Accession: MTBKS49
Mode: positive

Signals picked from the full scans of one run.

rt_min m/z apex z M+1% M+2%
17.51 489.345 1.2e2 - - -
17.51 731.445 5.6e1 1 47 -
17.51 713.450 4.8e1 1 51 -
17.51 799.503 4.6e1 - - -
17.51 691.412 4.0e1 1 51 -
17.51 507.358 3.2e1 - - -
17.51 728.474 3.0e1 - - -
17.52 726.463 1.1e2 - - -
17.52 686.443 7.2e1 - - -
17.52 673.422 6.5e1 - - -
17.52 771.463 5.7e1 - - -
17.52 687.429 3.8e1 - - -
17.54 929.570 4.1e1 - - -
17.54 933.501 3.7e1 - - -
17.54 828.500 3.5e1 1 60 -
17.56 234.959 3.9e1 - - -
17.56 482.816 3.2e1 1 44 -
17.57 190.956 4.8e1 - - -
17.58 182.185 1.1e2 - - -
17.58 236.958 4.2e1 - - -
17.59 188.954 4.5e1 - - -
17.59 391.276 3.7e1 - - -
17.60 146.978 9.1e1 - - -
17.60 105.954 6.6e1 - - -
17.60 569.408 5.3e1 - - -
17.60 111.089 3.5e1 - - -
17.60 1043.475 3.0e1 - - -
17.61 585.438 3.3e1 - - -
17.61 595.460 5.4e1 - - -
17.63 929.553 5.7e1 - - -
17.63 587.437 4.5e1 - - -
17.63 609.290 3.1e1 - - -
17.65 102.090 8.7e1 - - -
17.65 792.554 7.4e1 - - -
17.65 889.514 3.1e1 - - -
17.67 529.388 4.2e1 - - -
17.67 1024.644 4.6e1 - - -
17.68 484.376 3.0e1 - - -
17.69 822.444 4.1e1 - - -
17.70 848.484 8.1e1 1 50 -
17.70 529.380 4.5e1 - - -
17.71 889.526 4.0e1 - - -
17.72 621.259 3.5e1 - - -
17.73 102.072 3.4e1 - - -
17.74 430.366 1.1e2 1 22 -
17.74 928.550 9.6e1 - - -
17.74 982.635 5.0e1 - - -
17.76 234.956 3.4e1 - - -
17.77 888.519 4.9e1 - - -
17.77 190.956 4.4e1 - - -
17.81 1013.457 1.3e2 - - -
17.81 661.354 1.3e2 - - -
17.81 1033.485 1.2e2 - - -
17.81 102.963 1.1e2 - - -
17.81 485.726 1.0e2 - - -
17.81 112.517 9.2e1 - - -
17.81 113.015 8.5e1 - - -
17.81 482.818 8.2e1 - - -
17.82 374.785 1.2e2 - - -
17.82 522.703 1.1e2 - - -
17.82 102.507 1.1e2 - - -
17.82 487.245 9.3e1 - - -
17.82 544.695 9.2e1 - - -
17.82 486.234 8.9e1 - - -
17.82 135.971 8.9e1 - - -
17.82 553.700 8.6e1 - - -
17.82 595.460 5.6e1 - - -
17.83 248.859 9.4e1 - - -
17.83 485.233 9.1e1 - - -
17.83 276.891 9.1e1 - - -
17.83 488.252 8.9e1 - - -
17.83 113.523 3.8e1 - - -
17.83 493.733 1.1e2 2 69 -
17.83 258.876 8.1e1 - - -
17.83 112.968 7.2e1 - - -
17.83 261.868 5.8e1 - - -
17.84 109.966 6.9e1 - - -
17.84 547.202 4.6e1 - - -
17.84 244.887 4.2e1 - - -
17.84 225.879 3.4e1 - - -
17.85 153.958 1.2e2 - - -
17.85 195.990 1.1e2 - - -
17.85 149.932 8.9e1 - - -
17.85 105.956 6.3e1 - - -
17.86 110.976 8.6e1 - - -
17.86 341.888 6.1e1 - - -
17.86 495.234 3.7e1 - - -
17.86 520.704 3.3e1 - - -
17.86 152.972 3.1e1 - - -
17.87 126.968 1.0e2 - - -
17.87 124.958 9.4e1 - - -
17.87 149.988 8.2e1 - - -
17.87 127.966 3.0e1 - - -
17.88 441.796 4.0e1 - - -
17.89 176.950 1.3e2 - - -
17.89 1027.460 6.0e1 - - -
17.89 279.852 5.9e1 - - -
17.89 110.951 5.3e1 - - -
17.89 177.052 4.3e1 - - -
17.89 484.716 3.7e1 - - -
17.90 201.974 5.1e1 - - -
17.90 151.980 3.7e1 - - -
17.91 300.875 1.1e2 - - -
17.91 110.015 8.3e1 - - -
17.92 277.857 5.8e1 - - -
17.92 250.855 5.3e1 - - -
17.92 230.875 5.3e1 - - -
17.92 296.861 5.3e1 - - -
17.92 225.884 4.2e1 - - -
17.92 254.885 3.9e1 - - -
17.93 241.878 7.2e1 - - -
17.93 158.000 6.2e1 - - -
17.93 293.865 3.4e1 - - -
17.93 242.887 3.1e1 - - -
17.94 147.933 9.3e1 - - -
17.94 271.886 6.0e1 - - -
17.94 156.985 4.3e1 - - -
17.94 112.957 1.1e2 - - -
17.94 480.702 4.2e1 - - -
17.94 361.790 3.7e1 - - -
17.94 303.871 3.6e1 - - -
17.95 122.962 4.7e1 - - -
17.96 122.965 4.3e1 - - -
17.96 149.021 3.7e1 - - -
17.96 365.780 3.6e1 - - -
17.97 244.865 7.5e1 - - -
17.97 112.522 4.7e1 - - -
17.97 276.887 3.6e1 - - -
17.98 110.016 1.2e2 - - -
17.98 306.888 4.1e1 - - -
17.98 487.702 3.8e1 - - -
17.98 225.882 3.5e1 - - -
18.00 114.221 8.6e1 - - -
18.00 318.787 4.5e1 - - -
18.00 260.877 4.3e1 - - -
18.00 136.458 3.5e1 - - -
18.00 361.783 3.4e1 - - -
18.00 363.780 8.6e1 - - -
18.00 285.886 5.7e1 - - -
18.00 407.761 4.1e1 - - -
18.00 185.979 3.1e1 - - -
18.01 159.967 1.3e2 - - -
18.01 263.862 9.4e1 - - -
18.01 289.878 7.0e1 - - -
18.01 384.822 5.0e1 - - -
18.01 114.276 4.7e1 - - -
18.01 223.981 3.4e1 - - -
18.01 621.601 3.4e1 - - -
18.02 483.690 5.0e1 - - -
18.02 477.682 4.1e1 - - -
18.03 408.772 8.7e1 - - -
18.04 446.762 3.3e1 - - -
18.05 299.870 6.0e1 - - -
18.05 277.853 5.6e1 - - -
18.05 276.890 3.9e1 - - -
18.05 364.760 3.5e1 - - -
18.05 100.958 3.0e1 - - -
18.05 300.866 1.2e2 - - -
18.05 253.851 1.1e2 - - -
18.05 285.881 6.1e1 - - -
18.05 546.643 3.6e1 - - -
18.05 608.620 3.3e1 - - -
18.05 365.781 3.0e1 - - -
18.05 218.863 3.0e1 - - -
18.06 298.862 8.2e1 - - -
18.06 297.872 5.8e1 - - -
18.06 554.646 3.2e1 - - -
18.06 262.862 3.1e1 - - -
18.06 685.546 3.0e1 - - -
18.07 256.849 1.1e2 - - -
18.07 253.848 1.0e2 - - -
18.07 294.867 6.0e1 - - -
18.07 264.867 3.8e1 - - -
18.07 507.673 3.2e1 - - -
18.07 341.811 3.0e1 - - -
18.08 294.870 5.8e1 - - -
18.08 301.852 5.3e1 - - -
18.08 131.974 5.1e1 - - -
18.08 486.719 3.4e1 - - -
18.08 605.620 3.3e1 - - -
18.09 159.965 1.0e2 - - -
18.09 255.849 7.8e1 - - -
18.09 304.881 6.2e1 - - -
18.09 480.683 5.7e1 - - -
18.09 441.757 4.9e1 - - -
18.09 499.672 3.5e1 - - -
18.09 638.584 3.2e1 - - -
18.10 404.745 6.6e1 - - -
18.10 156.968 5.6e1 - - -
18.10 443.749 4.6e1 - - -
18.11 409.750 4.6e1 - - -
18.11 549.636 3.6e1 - - -
18.11 257.848 1.3e2 - - -
18.11 405.743 6.4e1 - - -
18.11 408.765 5.9e1 - - -
18.11 442.753 4.3e1 - - -
18.11 440.753 3.7e1 - - -
18.11 679.559 3.6e1 - - -
18.12 302.859 9.2e1 - - -
18.12 489.725 5.6e1 - - -
